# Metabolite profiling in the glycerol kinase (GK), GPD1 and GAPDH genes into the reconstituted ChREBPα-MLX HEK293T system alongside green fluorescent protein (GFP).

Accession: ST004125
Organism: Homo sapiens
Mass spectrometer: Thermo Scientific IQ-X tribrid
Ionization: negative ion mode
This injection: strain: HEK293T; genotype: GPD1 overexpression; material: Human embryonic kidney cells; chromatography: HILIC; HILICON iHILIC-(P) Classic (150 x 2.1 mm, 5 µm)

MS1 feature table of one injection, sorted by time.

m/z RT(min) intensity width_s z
379.834 15.13 1.2e5 8 1
203.929 15.13 1.2e5 12 -
325.867 15.13 1.0e5 11 -
782.655 15.13 8.4e4 8 -
798.630 15.13 7.2e4 8 -
607.736 15.13 6.4e4 6 -
668.705 15.13 6.0e4 6 -
309.872 15.13 5.8e4 11 -
187.934 15.13 5.7e4 11 -
447.805 15.13 5.4e4 9 -
635.718 15.13 5.3e4 6 -
375.844 15.13 4.8e4 9 -
612.718 15.13 4.5e4 8 -
596.744 15.13 4.5e4 8 -
716.684 15.13 4.3e4 8 -
532.771 15.13 4.2e4 8 -
513.777 15.13 4.1e4 8 -
530.792 15.13 3.9e4 9 -
464.821 15.13 3.9e4 9 -
678.690 15.13 3.8e4 6 -
300.872 15.13 3.4e4 11 -
904.593 15.13 3.3e4 6 -
180.932 15.13 3.1e4 12 -
570.784 15.13 2.8e4 8 -
502.771 15.13 2.8e4 6 -
497.782 15.13 2.2e4 6 -
431.811 15.13 2.2e4 8 -
553.769 15.13 2.2e4 6 -
433.317 15.13 2.1e4 6 -
415.837 15.13 2.1e4 6 -
570.727 15.15 2.4e5 9 1
610.720 15.15 1.3e5 8 -
302.890 15.15 1.1e5 15 -
692.665 15.15 1.1e5 8 -
200.942 15.15 8.8e4 12 -
407.814 15.15 6.7e4 9 -
387.821 15.15 6.7e4 8 -
814.603 15.15 5.8e4 8 -
269.880 15.15 4.7e4 11 -
684.678 15.15 3.7e4 6 -
